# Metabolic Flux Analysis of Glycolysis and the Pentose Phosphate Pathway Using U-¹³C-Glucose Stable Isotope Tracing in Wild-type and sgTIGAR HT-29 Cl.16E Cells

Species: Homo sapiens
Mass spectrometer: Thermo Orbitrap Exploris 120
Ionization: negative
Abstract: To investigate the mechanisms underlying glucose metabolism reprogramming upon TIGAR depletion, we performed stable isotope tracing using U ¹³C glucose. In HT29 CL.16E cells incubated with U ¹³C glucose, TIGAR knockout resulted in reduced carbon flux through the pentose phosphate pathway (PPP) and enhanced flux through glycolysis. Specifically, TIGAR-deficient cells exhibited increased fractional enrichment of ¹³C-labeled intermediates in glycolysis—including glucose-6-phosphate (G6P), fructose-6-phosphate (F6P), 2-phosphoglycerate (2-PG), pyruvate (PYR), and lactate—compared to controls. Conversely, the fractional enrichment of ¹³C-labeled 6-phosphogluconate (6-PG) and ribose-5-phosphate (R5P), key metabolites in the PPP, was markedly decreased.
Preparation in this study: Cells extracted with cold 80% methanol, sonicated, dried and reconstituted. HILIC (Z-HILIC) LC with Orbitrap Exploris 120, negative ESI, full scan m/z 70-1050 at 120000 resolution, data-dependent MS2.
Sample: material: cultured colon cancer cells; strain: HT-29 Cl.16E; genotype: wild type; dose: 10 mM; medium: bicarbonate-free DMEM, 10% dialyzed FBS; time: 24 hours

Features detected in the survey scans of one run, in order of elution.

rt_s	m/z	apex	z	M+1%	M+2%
201	789.2349	9.0e5	1	42	20
201	468.1000	7.4e5	1	19	-
201	281.0182	6.5e5	1	11	-
201	427.0863	6.0e5	1	18	-
201	624.1342	5.5e5	1	28	-
201	217.9915	5.4e5	-	-	-
201	602.1531	4.6e5	1	19	-
201	644.1369	4.2e5	1	34	32
201	194.9059	4.0e5	-	-	-
201	992.2903	2.9e5	1	67	-
201	279.9919	2.8e5	-	-	-
201	457.0549	2.4e5	-	-	-
201	671.1558	2.4e5	1	34	-
201	564.1837	2.3e5	1	38	-
201	249.9813	2.1e5	-	-	-
201	443.1309	1.9e5	-	-	-
201	238.0252	1.9e6	1	13	37
201	349.1016	1.2e6	1	19	-
201	116.9286	9.4e5	-	-	-
201	441.0810	6.9e5	-	-	-
201	203.0866	6.5e5	-	-	-
201	72.0091	4.7e5	-	-	-
201	136.0768	4.6e5	1	12	-
201	201.0709	3.0e5	-	-	-
202	74.0248	4.7e5	-	-	-
202	186.9973	2.7e5	-	-	-
202	253.9992	2.1e5	-	-	-
202	307.1122	1.3e6	1	20	-
202	229.1346	6.1e5	1	18	-
202	267.0482	2.6e5	-	-	-
202	576.1398	2.4e5	-	-	-
202	484.0740	2.1e5	1	35	-
202	490.0820	2.5e5	-	-	-
202	300.0256	2.2e5	-	-	-
202	119.0503	1.3e6	-	-	-
202	130.0874	1.3e6	-	-	-
202	119.0729	1.3e6	-	-	-
202	187.0919	5.1e5	-	-	-
202	362.1456	4.9e5	1	24	-
202	487.1074	4.1e5	1	27	-
202	134.0473	2.5e5	-	-	-
202	377.1567	2.3e5	-	-	-
202	463.0630	2.0e5	-	-	-
203	181.0718	1.7e6	1	9	-
203	89.0244	1.2e6	-	-	-
203	371.1366	7.4e5	1	16	-
203	217.0484	7.2e5	-	-	-
203	85.0043	3.4e5	-	-	-
203	370.1402	2.8e5	-	-	-
203	310.0997	2.3e5	-	-	-
203	219.0455	2.0e5	-	-	-
203	201.0255	1.3e6	1	7	-
203	284.0517	9.9e5	1	15	-
203	116.0717	2.0e6	-	-	-
203	375.1411	5.1e5	1	11	-
204	366.0546	5.5e5	1	15	-
204	448.0578	3.4e5	1	18	-
204	119.0729	1.1e6	-	-	-
204	130.0874	1.4e6	-	-	-
205	116.0628	6.4e5	-	-	-
205	305.0231	3.3e5	1	9	-
205	387.0262	2.2e5	1	11	-
205	74.0239	4.1e5	-	-	-
205	143.9915	3.2e5	-	-	-
205	223.0201	2.1e5	-	-	-
205	116.9725	3.5e5	-	-	-
205	185.0762	3.6e5	-	-	-
206	119.9470	1.3e6	-	-	-
206	121.9441	4.0e5	-	-	-
206	160.8418	5.6e5	-	-	-
206	219.8454	4.4e5	-	-	-
206	255.8221	3.9e5	-	-	-
207	209.9491	1.1e6	-	-	-
207	185.0762	8.7e5	-	-	-
207	184.9273	4.6e5	-	-	-
207	117.0662	3.2e5	-	-	-
207	199.8050	1.6e6	-	-	-
207	153.8686	1.2e6	-	-	-
207	170.8333	6.8e5	-	-	-
207	132.9002	6.7e5	-	-	-
207	217.0484	6.5e5	-	-	-
207	155.8656	6.3e5	-	-	-
207	201.8020	4.0e5	-	-	-
207	172.8300	3.0e5	-	-	-
207	193.8156	2.3e5	-	-	-
207	562.5880	2.1e5	-	-	-
207	135.8948	1.7e6	1	6	30
207	268.8009	1.6e6	-	-	-
207	74.0239	1.2e6	-	-	-
207	270.7980	1.0e6	-	-	-
207	266.8039	8.8e5	-	-	-
207	210.8423	6.8e5	-	-	-
207	105.0378	5.3e5	-	-	-
207	208.8453	5.3e5	-	-	-
207	150.8866	5.2e5	-	-	-
207	89.0429	4.0e5	-	-	-
207	272.7950	3.3e5	-	-	-
207	179.0561	3.2e5	-	-	-
207	326.7595	3.1e5	-	-	-
207	502.6324	3.1e5	-	-	-
207	273.9894	2.8e5	-	-	-
207	576.5650	2.7e5	-	-	-
207	154.0623	2.5e5	-	-	-
207	560.5910	2.5e5	-	-	-
207	504.6297	2.2e5	-	-	-
207	174.8291	2.1e5	-	-	-
207	518.6066	2.1e5	-	-	-
207	324.7626	2.0e5	-	-	-
207	828.3675	2.0e5	-	-	-
207	71.0139	1.9e5	-	-	-
207	372.1290	1.3e6	-	-	-
207	222.0466	1.2e6	-	-	-
207	378.1421	1.1e6	-	-	-
207	164.8378	1.1e6	-	-	-
207	166.8366	1.1e6	-	-	-
207	283.0808	9.3e5	-	-	-
207	168.8320	9.0e5	-	-	-
207	118.0412	8.8e5	-	-	-
207	155.9111	8.1e5	-	-	-
207	96.9221	6.6e5	-	-	-
207	285.0015	6.5e5	-	-	-
207	194.9059	6.4e5	-	-	-
207	123.0484	6.3e5	-	-	-
207	152.8837	5.9e5	-	-	-
207	157.9082	5.6e5	-	-	-
207	247.1040	5.6e5	-	-	-
207	367.1052	4.8e5	-	-	-
207	212.8394	4.3e5	-	-	-
207	348.9328	3.8e5	-	-	-
207	167.0657	3.8e5	-	-	-
207	225.0542	3.8e5	-	-	-
207	285.0778	3.5e5	-	-	-
207	211.0726	2.8e5	-	-	-
207	377.1459	2.8e5	-	-	-
207	344.9317	2.7e5	-	-	-
207	372.1220	2.5e5	-	-	-
207	342.9338	2.5e5	-	-	-
207	158.8467	2.1e5	-	-	-
207	178.8585	2.0e5	-	-	-
208	288.0536	6.8e5	-	-	-
208	271.0394	6.6e5	-	-	-
208	324.0303	6.4e5	-	-	-
208	283.0298	5.6e5	-	-	-
208	319.0065	5.0e5	-	-	-
208	80.9652	4.0e5	-	-	-
208	227.0222	3.5e5	-	-	-
208	203.0822	3.1e5	-	-	-
208	299.0303	2.5e5	-	-	-
208	132.8678	3.6e5	-	-	-
208	140.9759	3.4e5	-	-	-
208	193.0621	3.2e5	-	-	-
208	836.0085	2.6e5	-	-	-
208	190.0520	2.0e5	-	-	-
208	695.9980	2.0e5	-	-	-
208	91.0311	1.9e5	-	-	-
209	694.0008	2.0e5	-	-	-
209	88.0404	4.9e5	-	-	-
209	837.3399	2.0e5	-	-	-
209	131.0453	2.5e5	-	-	-
210	136.8632	2.8e5	-	-	-
210	133.0521	1.0e6	-	-	-
210	131.0452	4.5e5	-	-	-
210	838.0062	3.8e5	1	40	-
210	195.9761	3.6e5	-	-	-
210	837.0070	2.0e5	-	-	-
210	99.9258	9.2e5	-	-	-
211	134.8648	1.1e6	-	-	-
211	84.0455	3.9e5	-	-	-
211	82.0298	2.0e5	-	-	-
211	133.0521	1.3e6	-	-	-
211	132.0487	1.0e6	-	-	-
211	142.9729	3.8e5	-	-	-
211	193.9791	2.7e5	-	-	-
211	72.9431	2.7e5	-	-	-
211	132.8679	2.0e6	-	-	-
211	203.0866	9.3e5	-	-	-
211	88.0404	7.0e5	-	-	-
211	134.8661	6.7e5	-	-	-
211	126.0310	3.9e5	-	-	-
211	221.9581	2.6e5	-	-	-
211	693.3349	2.4e5	-	-	-
211	223.9552	2.0e5	-	-	-
212	89.0244	2.0e6	-	-	-
212	94.9251	2.0e6	-	-	-
212	160.8420	1.6e6	-	-	-
212	70.9461	2.9e5	-	-	-
212	102.0196	2.6e5	-	-	-
212	836.6741	2.4e5	-	-	-
212	872.0103	2.0e5	-	-	-
212	118.9926	2.6e5	-	-	-
212	178.8588	2.3e5	-	-	-
213	838.0056	2.6e5	-	-	-
213	117.0194	5.0e5	-	-	-
213	100.0404	4.4e5	-	-	-
214	132.8679	1.9e6	-	-	-
214	149.0559	1.3e6	-	-	-
214	84.9512	5.8e5	-	-	-
214	136.8632	5.2e5	-	-	-
214	150.0590	2.9e5	-	-	-
214	198.9543	6.8e5	-	-	-
